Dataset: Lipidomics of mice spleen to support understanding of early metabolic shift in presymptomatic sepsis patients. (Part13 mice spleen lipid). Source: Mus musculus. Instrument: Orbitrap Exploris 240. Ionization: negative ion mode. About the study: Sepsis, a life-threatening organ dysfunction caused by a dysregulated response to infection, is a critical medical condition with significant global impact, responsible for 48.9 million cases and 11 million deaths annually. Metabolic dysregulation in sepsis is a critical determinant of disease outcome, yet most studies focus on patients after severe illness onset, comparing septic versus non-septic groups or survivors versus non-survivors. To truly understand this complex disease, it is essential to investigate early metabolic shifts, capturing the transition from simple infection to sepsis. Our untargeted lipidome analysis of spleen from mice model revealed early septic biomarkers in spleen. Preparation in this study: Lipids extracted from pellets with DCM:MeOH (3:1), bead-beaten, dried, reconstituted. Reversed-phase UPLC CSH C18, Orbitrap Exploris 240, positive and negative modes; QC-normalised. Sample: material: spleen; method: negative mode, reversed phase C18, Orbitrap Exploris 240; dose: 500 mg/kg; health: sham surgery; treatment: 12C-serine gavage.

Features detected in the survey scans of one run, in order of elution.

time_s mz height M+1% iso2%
371 219.301 4.8e5 - -
371 507.122 3.4e5 - -
371 992.048 4.7e5 - -
372 952.174 8.7e5 - -
373 1016.087 3.2e5 - -
373 961.072 1.3e6 - -
373 803.198 5.9e5 - -
373 981.080 5.5e5 - -
374 976.136 1.4e6 71 -
374 970.099 1.0e6 - -
374 863.161 8.3e5 79 73
374 823.550 6.5e5 72 -
374 979.135 4.9e5 - -
374 929.132 3.1e5 - -
375 440.888 5.0e5 - -
375 311.169 3.8e5 - -
376 773.203 5.4e5 - -
377 742.155 7.9e5 - -
377 525.079 4.6e5 - -
377 667.141 2.9e5 - -
377 445.084 2.9e5 - -
377 1367.350 2.3e6 135 -
377 730.069 6.9e5 - -
377 594.185 5.2e5 - -
377 434.871 3.7e5 - -
378 731.109 1.0e6 - -
378 751.159 6.0e5 - -
378 726.143 4.5e5 - -
378 997.046 4.5e5 - -
378 813.191 4.0e5 - -
378 639.127 1.6e6 64 47
378 756.175 9.6e5 - -
378 417.071 6.0e5 - -
378 814.032 6.0e5 - -
378 878.129 5.9e5 - -
378 1422.261 5.4e5 72 -
378 768.188 4.6e5 - -
378 389.076 4.3e5 - -
378 567.088 3.8e5 - -
378 1421.265 3.8e5 - -
378 773.143 3.7e5 - -
378 868.047 3.6e5 - -
378 767.096 3.6e5 - -
378 765.096 3.4e5 - -
378 752.153 2.9e5 - -
378 770.188 2.4e5 - -
379 828.094 1.5e6 71 54
379 599.117 8.3e5 - -
379 771.147 6.8e5 - -
379 775.067 5.3e5 - -
379 720.107 3.4e5 - -
380 755.175 1.1e6 - -
380 725.144 1.1e6 - -
380 850.116 5.6e5 68 -
380 1373.346 5.5e5 - -
380 876.146 5.1e5 - -
380 766.096 4.3e5 - -
380 774.068 4.0e5 - -
380 372.901 3.6e5 - -
380 753.542 3.2e5 - -
380 896.086 2.7e5 - -
380 502.859 2.6e5 - -
380 227.492 2.3e5 - -
380 803.101 1.6e6 - -
380 757.174 6.4e5 - -
380 773.068 4.3e5 - -
380 1021.018 3.7e5 - -
380 807.101 2.8e5 - -
380 816.070 2.8e5 - -
381 826.560 2.1e6 56 15
381 855.132 8.8e5 53 45
381 1009.130 6.4e5 90 76
381 849.114 6.3e5 - -
381 968.173 4.6e5 - -
381 745.117 4.1e5 - -
381 871.532 3.9e5 - -
381 657.066 2.5e5 - -
381 805.195 2.4e5 - -
382 880.154 5.7e5 71 61
382 929.132 4.3e5 - -
382 655.069 4.2e5 - -
382 932.142 3.6e5 - -
382 894.548 2.2e5 - -
382 933.125 1.7e6 87 60
382 962.076 8.2e5 73 58
382 853.134 6.9e5 76 -
382 930.132 4.2e5 - -
382 812.545 2.7e5 - -
383 952.051 1.4e6 81 101
383 944.020 9.1e5 62 -
383 942.022 7.4e5 79 -
383 1028.050 4.7e5 65 92
383 967.172 4.5e5 - -
383 1020.018 3.6e5 - -
383 956.146 2.7e5 86 71
383 1019.020 2.5e5 - -
383 1095.039 2.2e5 66 -
384 1007.148 4.7e5 79 -
384 971.099 3.2e5 45 24
384 235.926 2.3e5 - -
384 713.146 2.3e5 - -
384 969.171 4.2e5 - -
385 870.184 3.5e5 71 31
385 256.955 3.3e5 - -
385 1104.067 3.2e5 - -
385 1083.145 3.0e5 85 79
385 1102.068 2.2e5 93 -
386 206.973 1.3e6 - -
386 210.950 4.1e5 - -
386 952.178 2.8e5 - -
386 221.843 2.4e5 - -
386 946.018 4.4e5 - -
386 219.845 3.7e5 - -
386 769.149 3.2e5 57 -
386 892.085 2.2e5 75 -
387 873.159 2.8e5 - -
387 874.161 2.5e5 - -
390 869.554 9.8e5 61 -
390 868.047 8.0e5 73 -
390 742.155 5.3e5 - -
390 863.163 2.3e6 55 48
390 803.140 2.3e6 - -
390 756.174 1.5e6 73 27
390 773.533 1.3e6 63 -
390 816.071 1.0e6 64 -
390 754.177 6.8e5 - -
390 783.060 4.1e5 - -
391 762.507 1.2e6 74 -
391 771.144 1.0e6 - -
391 831.044 8.7e5 - -
391 832.092 5.9e5 - -
391 766.096 5.1e5 - -
391 773.069 1.6e6 73 87
391 524.080 8.7e5 - -
391 734.174 6.5e5 - -
392 824.059 1.1e6 - -
392 201.071 9.8e5 - -
392 842.071 7.3e5 - -
392 767.131 6.8e5 - -
393 749.167 2.0e6 - -
393 662.109 1.9e6 68 -
393 831.092 1.7e6 - -
393 878.075 8.4e5 86 -
393 841.070 6.6e5 - -
393 806.040 5.7e5 - -
393 834.116 5.0e5 - -
393 740.546 2.3e6 55 -
393 567.089 1.8e6 48 34
393 594.042 1.8e6 - -
393 203.074 1.3e6 - -
393 1420.260 9.0e5 105 -
393 777.063 6.7e5 - -
393 781.069 6.0e5 - -
393 849.122 5.6e5 - -
394 611.132 2.1e6 52 46
394 751.159 2.0e6 67 48
395 750.164 8.8e5 - -
395 870.044 8.3e5 - -
395 773.144 7.9e5 - -
395 772.146 6.6e5 - -
395 868.046 8.0e5 - -
395 461.115 5.4e5 - -
396 826.100 6.3e5 - -
396 875.147 4.4e5 67 -
396 227.492 4.1e5 - -
397 805.104 2.2e6 48 -
397 849.112 1.3e6 61 54
397 743.138 5.8e5 - -
397 821.116 3.4e5 - -
398 592.194 3.7e5 - -
398 808.101 2.1e5 - -
399 569.195 6.3e5 - -
399 288.937 4.3e5 - -
399 215.868 4.2e5 - -
399 440.889 3.7e5 - -
399 372.901 2.9e5 - -
399 217.865 2.7e5 - -
399 242.943 4.8e5 - -
399 421.226 2.5e5 - -
399 745.137 2.1e5 - -
400 953.122 1.4e6 71 70
400 550.183 1.3e6 41 14
400 591.329 1.0e6 38 -
400 880.213 6.6e5 55 -
400 600.225 6.3e5 41 61
400 547.322 4.5e5 33 -
400 387.097 3.6e5 - -
400 867.187 3.6e5 81 74
400 544.194 3.1e5 - -
400 310.931 2.8e5 - -
400 590.334 2.3e5 - -
401 556.218 1.2e6 35 65
401 221.025 7.1e5 - -
401 571.192 3.9e5 38 21
401 570.199 2.1e5 - -
401 313.078 1.7e6 26 14
401 967.174 8.3e5 91 93
401 297.047 5.1e5 28 14
401 371.066 3.8e5 34 20
401 590.197 3.1e5 - -
401 241.056 2.6e5 - -
401 981.225 2.2e5 89 84
402 877.125 1.1e6 84 80
402 1072.113 2.6e5 - -
402 1082.157 2.5e5 89 -
402 1070.113 2.5e5 - -
402 1019.201 2.4e5 59 50
402 885.549 2.3e5 52 -
403 1095.219 5.2e5 102 100
404 1081.155 2.6e5 - -
404 883.540 2.5e5 48 -
404 815.553 8.2e5 54 13
404 877.523 4.9e5 48 -
404 744.140 3.1e5 - -
404 945.510 3.0e5 54 -
404 1071.114 2.2e5 - -
405 727.108 2.2e6 - -
405 799.138 9.3e5 - -
405 737.537 3.1e5 40 34
406 728.108 1.7e6 72 36
406 976.132 4.6e5 73 76
406 933.126 2.1e6 68 56
406 947.178 1.2e6 79 67
406 853.135 3.8e5 72 86
406 880.152 3.4e5 66 76
407 952.051 1.6e6 78 100
407 962.079 1.3e6 76 70
407 944.020 5.1e5 73 50
407 909.550 4.8e5 43 -
407 942.024 4.4e5 73 -
407 810.035 2.3e5 - -
407 808.037 2.1e5 - -
410 738.507 3.5e5 - -
410 918.547 3.5e5 53 -
411 956.150 1.1e6 87 77
411 952.133 2.3e5 - -
412 1028.050 1.9e6 82 100
412 929.132 1.4e6 81 99
412 959.072 5.4e5 - -
412 770.513 4.6e5 51 18
412 983.050 3.0e5 81 108
412 1042.081 2.5e5 37 -
413 1018.021 9.9e5 85 -
414 1020.019 1.3e6 70 62
417 1038.079 1.5e6 82 73
417 966.103 1.3e6 91 102
417 976.132 1.1e6 92 74
417 958.072 9.9e5 - -
417 249.978 9.2e5 - -
417 956.071 7.7e5 73 -
417 235.926 7.6e5 - -
417 1102.068 6.3e5 74 98
417 1036.098 6.2e5 75 -
417 239.949 6.1e5 - -
417 1112.097 5.7e5 82 83
417 1026.068 5.6e5 76 -
417 225.897 5.5e5 - -
417 960.070 5.2e5 55 -
417 829.094 4.9e5 - -
417 892.085 3.5e5 56 -
417 231.932 3.4e5 - -
417 341.049 2.6e5 - -
417 902.112 2.3e5 75 18
417 229.921 2.2e5 - -
418 207.837 3.0e5 - -
418 1094.037 2.6e5 77 70
419 810.528 2.1e5 49 -
419 782.638 1.3e6 47 14
420 967.173 6.9e5 82 81
420 1083.149 5.5e5 84 72
420 1030.170 2.1e5 89 86
421 877.124 8.7e5 80 76
421 1081.166 3.5e5 92 -
421 876.575 5.5e5 55 19
423 219.845 6.9e5 - -
423 221.842 4.5e5 - -
423 918.481 3.4e5 53 21
423 856.510 4.8e5 55 15
424 205.840 3.0e5 - -
425 902.591 3.1e5 56 -
426 836.581 3.1e5 53 20
427 894.088 2.6e5 63 -
429 886.060 9.8e5 70 -
429 930.200 2.2e5 - -
429 888.059 1.5e6 59 59
429 920.165 2.9e5 81 94
429 906.502 2.6e5 43 -
429 959.095 2.2e5 - -
430 859.198 7.6e5 71 74
430 815.232 7.5e5 78 56
430 844.531 4.3e5 43 15
430 937.177 3.7e5 - -
430 931.202 2.6e5 67 40
431 916.146 1.5e6 73 56
431 863.161 1.4e6 84 66
431 948.070 3.5e5 - -
431 855.134 3.3e5 73 42
431 901.245 3.2e5 74 50
431 952.052 2.3e5 84 103
431 729.108 6.3e5 47 -
431 854.139 3.6e5 - -
431 904.125 2.4e5 - -
432 821.154 4.0e5 40 -
432 853.134 3.0e5 - -
432 946.071 2.9e5 69 -
433 938.177 2.9e5 - -
433 931.146 4.5e5 78 98
433 956.102 3.5e5 73 97
434 819.157 1.5e6 51 -
434 727.108 1.1e6 70 -
434 803.103 6.8e5 - -
434 1021.523 3.1e5 - -
434 1010.140 2.6e5 - -
435 893.155 2.1e6 87 80
435 1083.494 4.3e5 59 -
435 1001.519 2.3e5 44 -
435 953.536 1.2e6 57 17
435 1015.507 7.7e5 57 16
435 804.105 5.7e5 77 43
437 801.126 4.7e5 81 -
437 1045.169 2.2e5 - -
437 445.085 2.7e5 36 -
437 1043.172 2.5e5 - -
438 1027.231 6.3e5 98 90
438 1095.218 2.5e5 103 91
438 297.047 7.3e5 - -
438 371.066 6.5e5 26 18
438 976.133 3.5e5 73 -
438 224.027 2.4e5 - -
439 760.513 3.4e5 45 -
439 830.495 3.3e5 54 18
439 878.522 2.9e5 50 18
440 803.196 2.1e6 72 59
440 816.531 5.7e5 46 43
440 894.547 1.5e6 55 15
440 956.517 8.1e5 55 18
440 889.251 4.9e5 88 76
440 1024.504 4.8e5 53 24
440 978.133 2.9e5 72 66
440 881.212 2.3e5 - -
440 884.518 2.3e5 - -
441 493.242 4.7e5 31 -
441 962.534 3.7e5 48 18
441 871.183 3.2e5 67 -
441 843.550 2.2e5 - -
442 221.025 6.1e5 8 -
442 911.570 3.7e5 47 -
442 256.955 8.6e5 - -
442 967.174 5.2e5 93 85
442 299.002 3.8e5 - -
443 210.950 9.8e5 - -
443 880.121 3.3e5 52 19
443 346.018 2.5e5 - -
443 215.868 2.3e5 - -
444 219.845 5.8e5 - -
444 966.102 2.9e5 - -
444 205.840 2.4e5 - -
445 746.512 7.4e5 - -
445 207.837 2.2e5 - -
447 914.027 3.5e5 56 42
447 607.138 2.2e5 47 29
448 969.082 6.6e5 - -
448 1044.170 2.5e5 - -
449 945.082 3.3e5 78 -
449 912.029 2.8e5 - -
450 958.051 1.1e6 65 96
450 859.184 1.1e6 - -
450 749.580 7.1e5 48 -
450 983.089 5.3e5 74 56
450 970.082 1.1e6 54 39
450 968.084 1.0e6 - -
450 812.127 4.0e5 - -
451 892.172 9.7e5 - -
451 930.114 7.7e5 - -
451 921.084 5.2e5 - -
451 944.021 4.9e5 81 65
451 920.562 4.6e5 - -
451 894.481 4.4e5 - -
451 942.021 4.0e5 - -
451 880.152 3.7e5 59 63
451 982.535 3.2e5 - -
451 856.513 2.6e5 - -
451 962.471 2.6e5 - -
452 747.516 1.6e6 51 12
452 671.100 1.3e6 61 43
452 860.184 9.9e5 - -
452 861.548 9.3e5 56 -
452 853.135 7.2e5 - -
452 920.082 5.3e5 - -
452 931.106 4.9e5 - -
452 918.206 4.6e5 69 -
452 521.083 4.0e5 - -
452 813.126 4.0e5 44 -
452 858.187 2.7e5 - -
452 916.113 2.4e5 - -
452 653.087 1.4e6 56 39
452 821.152 1.2e6 44 -
452 861.183 1.0e6 54 35
452 952.050 1.0e6 78 91
452 953.121 9.2e5 85 108
